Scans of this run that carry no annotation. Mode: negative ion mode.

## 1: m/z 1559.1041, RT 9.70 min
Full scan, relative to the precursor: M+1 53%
121.721; 4% / 130.705; 4% / 168.043; 5% / 224.069; 4%
253.217; 89% / 254.220; 18% / 255.233; 100% / 256.237; 18%
259.243; 8% / 264.515; 4% / 281.249; 7% / 303.233; 63%
304.237; 17% / 327.234; 4% / 480.310; 4% / 711.791; 5%
716.525; 19% / 717.527; 10% / 766.539; 14% / 767.540; 13%
1531.510; 5%

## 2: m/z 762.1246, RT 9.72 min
60.994; 19% / 78.957; 11% / 255.233; 100% / 283.242; 17%
327.233; 37% / 508.450; 11%

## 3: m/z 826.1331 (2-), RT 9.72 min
60.998; 23% / 66.270; 10% / 72.020; 10% / 74.767; 8%
97.300; 10% / 117.899; 10% / 183.215; 10% / 255.234; 55%
277.066; 11% / 303.233; 100% / 371.656; 10%

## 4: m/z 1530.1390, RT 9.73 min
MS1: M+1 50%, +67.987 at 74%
122.984; 3% / 158.718; 3% / 168.042; 88% / 169.046; 3%
255.234; 24% / 256.237; 8% / 302.235; 12% / 303.233; 27%
304.237; 5% / 328.237; 4% / 461.375; 3% / 538.206; 3%
687.544; 100% / 688.548; 61% / 711.254; 3% / 766.532; 5%
767.548; 4%

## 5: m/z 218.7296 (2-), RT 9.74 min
61.003; 100% / 78.420; 34% / 89.109; 36% / 95.794; 38%
170.987; 68% / 178.992; 77% / 198.981; 78% / 199.000; 89%

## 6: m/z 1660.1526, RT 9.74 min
161.923; 2% / 168.042; 6% / 224.069; 4% / 255.233; 14%
259.244; 6% / 264.527; 2% / 281.249; 69% / 290.550; 2%
303.233; 100% / 304.234; 3% / 329.249; 21% / 487.217; 2%
506.323; 7% / 792.555; 31% / 818.581; 3%

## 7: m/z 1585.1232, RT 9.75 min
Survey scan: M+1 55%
129.472; 2% / 133.919; 2% / 153.926; 3% / 168.042; 7%
210.903; 3% / 224.069; 8% / 253.217; 63% / 254.221; 12%
255.233; 50% / 256.236; 10% / 259.244; 7% / 264.898; 3%
279.235; 6% / 281.214; 5% / 281.249; 100% / 281.283; 6%
282.252; 20% / 303.233; 75% / 303.272; 4% / 304.234; 18%
480.306; 5% / 521.672; 3% / 711.640; 5% / 742.538; 10%
743.544; 8% / 766.538; 9% / 767.540; 7% / 1578.634; 3%

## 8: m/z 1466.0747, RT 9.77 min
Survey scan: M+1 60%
140.011; 11% / 150.171; 4% / 173.217; 4% / 196.038; 8%
229.195; 5% / 235.253; 4% / 255.233; 100% / 256.237; 18%
283.243; 27% / 284.248; 9% / 302.235; 15% / 327.233; 62%
328.237; 25% / 415.780; 4% / 452.277; 11% / 516.625; 3%
597.274; 4% / 710.342; 5% / 762.509; 13% / 763.512; 13%
1112.673; 5%

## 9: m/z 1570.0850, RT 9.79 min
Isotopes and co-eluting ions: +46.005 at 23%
140.011; 14% / 147.037; 3% / 196.038; 9% / 229.196; 7%
255.233; 60% / 281.249; 83% / 283.243; 48% / 327.233; 100%
327.277; 5% / 452.279; 9% / 478.293; 11% / 675.530; 2%
703.334; 3% / 762.508; 9% / 788.524; 16% / 1159.268; 3%

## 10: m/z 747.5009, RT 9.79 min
60.997; 16% / 78.958; 100% / 114.872; 5% / 152.995; 40%
168.042; 74% / 214.191; 7% / 283.265; 77% / 412.652; 7%
687.546; 70% / 704.441; 7%

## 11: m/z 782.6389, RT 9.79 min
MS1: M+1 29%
61.003; 19% / 61.006; 10% / 78.958; 100% / 109.945; 9%
168.043; 69% / 255.233; 25% / 366.659; 10% / 710.355; 9%
722.617; 34%

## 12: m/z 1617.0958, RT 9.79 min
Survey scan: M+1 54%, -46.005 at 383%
120.013; 1% / 134.984; 1% / 137.174; 1% / 140.177; 1%
152.995; 43% / 215.219; 1% / 283.264; 100% / 284.268; 23%
327.233; 7% / 328.737; 1% / 419.257; 22% / 420.259; 5%
437.269; 9% / 438.271; 3% / 463.226; 3% / 464.236; 2%
712.293; 2% / 747.496; 12% / 748.495; 8% / 1317.459; 1%

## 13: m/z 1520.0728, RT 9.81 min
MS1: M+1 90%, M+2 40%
140.011; 9% / 163.238; 2% / 171.263; 2% / 196.038; 6%
219.947; 3% / 229.196; 7% / 255.233; 100% / 283.243; 28%
302.191; 10% / 327.233; 65% / 452.277; 13% / 712.354; 3%
762.511; 21%

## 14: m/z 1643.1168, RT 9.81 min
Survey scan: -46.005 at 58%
113.786; 2% / 116.333; 2% / 151.554; 2% / 152.995; 25%
160.334; 2% / 223.002; 8% / 241.012; 37% / 259.023; 3%
259.244; 2% / 260.460; 2% / 283.265; 100% / 284.270; 7%
297.040; 3% / 302.239; 3% / 303.233; 37% / 315.050; 2%
419.258; 19% / 437.269; 4% / 581.309; 10% / 599.323; 2%
601.270; 2% / 711.618; 2% / 747.505; 3% / 748.508; 2%
885.550; 65% / 1056.542; 2%

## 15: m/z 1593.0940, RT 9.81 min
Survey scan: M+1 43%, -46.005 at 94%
134.984; 1% / 152.995; 49% / 153.998; 2% / 178.300; 1%
184.482; 1% / 255.233; 1% / 279.233; 1% / 283.265; 100%
284.269; 22% / 302.185; 3% / 327.234; 5% / 328.237; 2%
343.887; 1% / 419.257; 23% / 420.261; 7% / 430.023; 1%
437.268; 10% / 438.268; 3% / 463.225; 3% / 711.674; 2%
747.501; 11% / 748.505; 8% / 834.530; 2% / 835.531; 2%
1183.336; 1%

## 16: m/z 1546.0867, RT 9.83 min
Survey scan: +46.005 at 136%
140.011; 11% / 196.038; 9% / 213.509; 5% / 222.612; 4%
229.196; 8% / 230.426; 5% / 233.020; 5% / 255.233; 34%
281.249; 100% / 283.243; 44% / 327.233; 97% / 478.299; 12%
532.572; 5% / 762.511; 7% / 788.523; 19%

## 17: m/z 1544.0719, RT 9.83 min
111.360; 10% / 141.333; 9% / 229.195; 9% / 255.233; 100%
262.857; 10% / 283.243; 28% / 327.232; 61% / 411.445; 11%
762.509; 12%

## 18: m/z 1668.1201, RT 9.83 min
152.995; 35% / 167.964; 3% / 214.877; 4% / 223.002; 17%
241.012; 64% / 254.799; 3% / 259.023; 5% / 259.243; 5%
283.230; 7% / 283.264; 100% / 284.268; 22% / 285.225; 3%
297.037; 5% / 302.243; 6% / 303.233; 47% / 304.235; 11%
317.491; 4% / 419.256; 14% / 581.307; 10% / 582.308; 4%
599.320; 6% / 713.321; 6% / 885.551; 58% / 886.555; 54%

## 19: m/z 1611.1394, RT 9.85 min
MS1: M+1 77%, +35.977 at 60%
168.042; 7% / 196.507; 3% / 224.069; 7% / 255.233; 45%
256.236; 7% / 259.241; 4% / 271.809; 3% / 279.233; 100%
280.236; 21% / 281.248; 40% / 282.252; 7% / 282.396; 3%
303.233; 64% / 304.236; 16% / 329.248; 4% / 506.330; 3%
704.703; 3% / 742.538; 13% / 743.542; 11% / 768.569; 4%
792.550; 11% / 793.555; 5% / 1029.483; 3%

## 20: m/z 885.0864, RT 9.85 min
78.958; 43% / 84.984; 11% / 96.968; 13% / 97.044; 12%
152.995; 31% / 230.781; 13% / 241.011; 85% / 283.265; 100%
303.233; 60% / 419.253; 15% / 581.307; 21% / 757.076; 16%

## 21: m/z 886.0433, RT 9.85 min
78.958; 42% / 94.018; 8% / 152.995; 32% / 217.161; 33%
241.012; 64% / 259.021; 13% / 283.265; 100% / 303.232; 57%
419.261; 11% / 533.301; 9% / 561.948; 9% / 756.863; 9%

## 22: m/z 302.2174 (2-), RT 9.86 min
59.453; 24% / 60.711; 40% / 66.175; 25% / 80.821; 23%
99.190; 21% / 217.155; 100% / 228.610; 23% / 256.024; 27%
257.020; 49%

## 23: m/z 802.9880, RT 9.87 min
60.997; 10% / 62.901; 4% / 78.958; 4% / 255.233; 32%
276.843; 4% / 279.233; 100% / 280.237; 8% / 302.189; 9%
354.703; 4% / 703.421; 5% / 742.552; 5%

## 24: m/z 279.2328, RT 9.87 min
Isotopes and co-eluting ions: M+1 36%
261.222; 1% / 279.233; 100%

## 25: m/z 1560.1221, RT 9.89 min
168.043; 2% / 224.068; 2% / 255.233; 40% / 279.233; 100%
480.310; 4% / 631.486; 1% / 742.543; 21% / 1084.126; 1%

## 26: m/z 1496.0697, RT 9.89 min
140.011; 5% / 196.038; 5% / 205.195; 2% / 255.233; 66%
259.243; 9% / 303.233; 100% / 452.279; 7% / 535.802; 1%
537.450; 1% / 738.511; 14% / 943.743; 1%

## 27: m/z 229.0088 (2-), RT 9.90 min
229.009; 100% / 230.012; 2%

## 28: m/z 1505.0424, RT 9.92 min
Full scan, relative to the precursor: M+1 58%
119.638; 3% / 140.011; 11% / 152.995; 7% / 168.043; 3%
185.119; 3% / 186.980; 2% / 196.038; 7% / 210.330; 3%
238.368; 3% / 255.233; 63% / 256.236; 7% / 259.243; 8%
281.249; 94% / 282.251; 6% / 302.237; 11% / 303.233; 100%
303.272; 5% / 304.237; 24% / 325.617; 3% / 329.248; 5%
453.283; 3% / 478.295; 3% / 738.511; 6% / 739.503; 4%
747.518; 14% / 764.529; 3% / 765.534; 4%

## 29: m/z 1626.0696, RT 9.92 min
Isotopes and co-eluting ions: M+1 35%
131.005; 3% / 152.995; 28% / 206.694; 3% / 223.000; 12%
241.012; 54% / 242.015; 4% / 283.264; 100% / 283.300; 6%
284.268; 21% / 297.039; 7% / 303.233; 55% / 304.237; 10%
315.047; 4% / 337.380; 3% / 419.257; 16% / 575.275; 3%
581.309; 12% / 694.371; 3% / 712.983; 4% / 885.361; 4%
885.552; 56% / 886.552; 45% / 955.577; 3%

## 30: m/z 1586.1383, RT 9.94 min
168.043; 2% / 207.317; 2% / 224.069; 2% / 255.233; 23%
279.233; 100% / 281.249; 27% / 302.165; 2% / 302.189; 3%
303.234; 3% / 407.640; 2% / 500.073; 2% / 703.237; 2%
710.850; 2% / 742.542; 10% / 768.555; 9% / 1012.697; 2%

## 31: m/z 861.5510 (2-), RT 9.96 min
60.999; 14% / 61.595; 8% / 64.033; 7% / 67.644; 8%
71.479; 9% / 78.958; 47% / 96.968; 8% / 122.485; 9%
152.995; 26% / 223.001; 10% / 241.012; 55% / 263.934; 8%
279.232; 100% / 283.264; 97% / 419.252; 10% / 605.570; 11%
703.655; 10% / 861.547; 24%

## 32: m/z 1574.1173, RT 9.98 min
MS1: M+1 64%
108.403; 2% / 140.010; 8% / 152.994; 5% / 196.038; 5%
234.066; 2% / 255.179; 2% / 255.233; 6% / 259.243; 9%
281.249; 64% / 281.283; 3% / 282.252; 11% / 283.265; 11%
303.233; 100% / 304.237; 20% / 305.241; 2% / 329.248; 6%
349.255; 2% / 398.603; 2% / 419.260; 2% / 445.839; 2%
460.283; 2% / 478.295; 6% / 489.593; 2% / 506.915; 2%
660.330; 2% / 764.525; 10% / 765.528; 2% / 1354.159; 2%

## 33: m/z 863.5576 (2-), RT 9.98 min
152.995; 18% / 224.348; 14% / 241.012; 34% / 279.233; 49%
280.237; 34% / 281.240; 18% / 283.265; 27% / 284.267; 38%
285.271; 14% / 387.023; 14% / 404.490; 15% / 435.021; 46%
650.049; 16% / 863.555; 100%

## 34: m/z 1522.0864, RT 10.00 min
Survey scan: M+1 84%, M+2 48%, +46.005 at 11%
111.761; 2% / 140.011; 7% / 196.037; 4% / 255.233; 17%
259.245; 11% / 281.249; 56% / 303.233; 100% / 478.292; 7%
479.504; 3% / 509.485; 2% / 703.319; 2% / 738.509; 4%
764.523; 14% / 1316.188; 3%

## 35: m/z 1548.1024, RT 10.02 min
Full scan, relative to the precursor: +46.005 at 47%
135.051; 2% / 140.011; 6% / 196.038; 6% / 205.196; 2%
254.270; 2% / 255.233; 11% / 256.236; 2% / 259.244; 7%
279.234; 2% / 281.249; 60% / 281.283; 3% / 302.236; 7%
303.233; 100% / 304.238; 3% / 307.264; 3% / 329.248; 5%
353.907; 2% / 478.295; 7% / 570.575; 2% / 696.919; 2%
711.121; 2% / 764.520; 9%

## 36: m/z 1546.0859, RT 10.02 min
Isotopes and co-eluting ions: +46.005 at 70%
116.367; 4% / 116.987; 4% / 140.011; 10% / 196.038; 4%
209.896; 4% / 255.233; 68% / 259.243; 7% / 281.250; 22%
296.772; 4% / 303.233; 100% / 327.233; 11% / 452.279; 5%
568.236; 4% / 607.083; 4% / 738.508; 8% / 764.521; 4%

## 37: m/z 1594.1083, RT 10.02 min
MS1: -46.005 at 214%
134.984; 1% / 152.995; 39% / 189.286; 1% / 283.264; 100%
284.267; 2% / 302.242; 3% / 303.233; 15% / 345.797; 1%
419.257; 24% / 437.268; 10% / 439.225; 4% / 711.555; 1%
723.497; 22% / 810.525; 4% / 841.588; 1% / 912.346; 1%

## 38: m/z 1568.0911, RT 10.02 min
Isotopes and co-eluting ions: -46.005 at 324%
108.316; 1% / 125.777; 1% / 152.995; 32% / 209.307; 1%
259.243; 2% / 279.232; 2% / 283.264; 100% / 302.241; 2%
303.233; 16% / 419.257; 22% / 437.268; 9% / 439.226; 4%
711.588; 2% / 723.497; 18% / 810.531; 3%

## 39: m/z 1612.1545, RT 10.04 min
119.366; 1% / 126.692; 1% / 168.042; 4% / 169.460; 1%
224.069; 2% / 226.999; 1% / 255.233; 49% / 279.233; 14%
281.249; 5% / 302.187; 4% / 305.249; 100% / 350.269; 1%
462.297; 2% / 480.310; 4% / 712.289; 2% / 768.557; 23%
1474.791; 2%

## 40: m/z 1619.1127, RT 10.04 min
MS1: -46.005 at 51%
152.995; 41% / 180.958; 3% / 279.233; 8% / 283.265; 100%
284.268; 21% / 303.233; 9% / 304.236; 3% / 419.258; 18%
420.264; 4% / 427.603; 3% / 437.269; 7% / 464.882; 3%
723.496; 7% / 724.492; 3% / 747.496; 3% / 773.685; 3%
861.548; 7% / 1557.652; 3%

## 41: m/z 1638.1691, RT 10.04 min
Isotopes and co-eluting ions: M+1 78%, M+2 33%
132.688; 2% / 138.050; 2% / 153.676; 2% / 168.043; 5%
224.070; 5% / 255.233; 38% / 255.262; 3% / 256.237; 7%
279.234; 13% / 281.249; 23% / 283.265; 2% / 285.258; 2%
302.185; 5% / 305.249; 100% / 306.253; 6% / 307.263; 2%
329.250; 6% / 330.254; 3% / 419.809; 2% / 480.309; 2%
712.725; 3% / 768.554; 14% / 793.560; 3% / 794.570; 10%

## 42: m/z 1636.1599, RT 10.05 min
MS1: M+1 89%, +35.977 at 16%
113.205; 4% / 117.706; 4% / 168.044; 6% / 255.233; 90%
279.233; 15% / 281.248; 14% / 285.258; 12% / 286.908; 4%
303.232; 7% / 305.249; 100% / 329.249; 45% / 398.177; 4%
480.309; 16% / 484.676; 5% / 768.556; 22% / 771.572; 6%
792.553; 19% / 1138.728; 6%

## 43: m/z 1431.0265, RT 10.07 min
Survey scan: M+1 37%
103.858; 2% / 140.011; 4% / 196.038; 3% / 209.872; 1%
243.736; 1% / 253.903; 1% / 255.233; 37% / 256.237; 9%
279.233; 100% / 280.236; 25% / 452.279; 3% / 714.510; 6%
715.513; 4%

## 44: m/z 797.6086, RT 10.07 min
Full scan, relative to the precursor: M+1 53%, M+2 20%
60.996; 6% / 78.958; 6% / 170.128; 3% / 215.834; 4%
241.218; 29% / 283.261; 5% / 288.292; 100% / 302.237; 7%
303.235; 6% / 549.569; 4% / 777.869; 5%

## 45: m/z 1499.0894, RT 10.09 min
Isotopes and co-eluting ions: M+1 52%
140.011; 4% / 196.038; 2% / 255.233; 37% / 256.236; 7%
279.233; 100% / 280.236; 23% / 281.248; 3% / 452.278; 3%
714.509; 7% / 715.510; 5%

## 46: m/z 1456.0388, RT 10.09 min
101.905; 1% / 140.010; 3% / 196.038; 3% / 255.233; 20%
279.233; 100% / 281.249; 21% / 323.717; 1% / 392.297; 1%
452.277; 1% / 478.295; 1% / 714.511; 5% / 740.530; 5%
1211.450; 1% / 1401.894; 1%

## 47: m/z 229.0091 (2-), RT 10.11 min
229.009; 100% / 230.013; 3%

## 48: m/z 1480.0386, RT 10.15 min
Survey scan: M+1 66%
106.954; 4% / 140.011; 7% / 196.038; 7% / 255.233; 30%
257.228; 6% / 279.233; 100% / 280.237; 9% / 280.949; 5%
281.248; 18% / 283.265; 16% / 291.171; 4% / 301.216; 19%
303.232; 23% / 691.850; 5% / 710.035; 6% / 714.506; 5%
788.552; 4%

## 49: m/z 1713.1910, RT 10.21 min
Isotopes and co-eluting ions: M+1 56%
168.043; 10% / 170.917; 2% / 224.069; 11% / 229.196; 6%
247.639; 3% / 249.186; 3% / 283.235; 5% / 283.268; 100%
284.273; 17% / 309.224; 2% / 327.233; 77% / 328.238; 15%
389.329; 3% / 508.340; 11% / 509.341; 4% / 818.572; 25%
819.574; 21% / 1121.401; 3%

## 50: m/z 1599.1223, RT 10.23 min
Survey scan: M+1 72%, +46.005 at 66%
110.677; 4% / 140.011; 13% / 159.170; 4% / 196.038; 11%
255.203; 7% / 255.233; 100% / 256.237; 20% / 257.228; 13%
281.249; 18% / 283.265; 46% / 284.269; 6% / 285.261; 30%
286.263; 6% / 301.218; 37% / 302.235; 17% / 303.233; 26%
304.237; 6% / 329.249; 92% / 330.253; 25% / 336.225; 4%
452.277; 13% / 480.311; 6% / 713.047; 7% / 752.721; 5%
764.530; 23% / 765.528; 17% / 873.130; 5% / 1110.906; 5%

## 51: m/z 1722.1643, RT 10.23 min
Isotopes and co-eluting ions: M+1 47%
152.995; 30% / 189.023; 3% / 223.001; 16% / 241.012; 66%
259.022; 4% / 283.264; 100% / 283.300; 6% / 284.268; 21%
297.037; 10% / 302.186; 9% / 305.249; 78% / 306.253; 13%
419.258; 13% / 420.262; 4% / 531.921; 4% / 581.310; 13%
600.340; 4% / 711.677; 7% / 887.567; 75% / 888.392; 5%
888.570; 59%

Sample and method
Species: Mus musculus
Acquired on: Thermo Q Exactive HF-X Orbitrap
Preparation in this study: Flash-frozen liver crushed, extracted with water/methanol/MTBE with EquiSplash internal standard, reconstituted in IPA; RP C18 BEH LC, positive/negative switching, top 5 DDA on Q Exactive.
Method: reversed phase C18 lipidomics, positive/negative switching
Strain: C57BL/6J
Extract: water/methanol/MTBE liquid-liquid partition
Material: liver
Genotype: p53 K316P mutant
Title: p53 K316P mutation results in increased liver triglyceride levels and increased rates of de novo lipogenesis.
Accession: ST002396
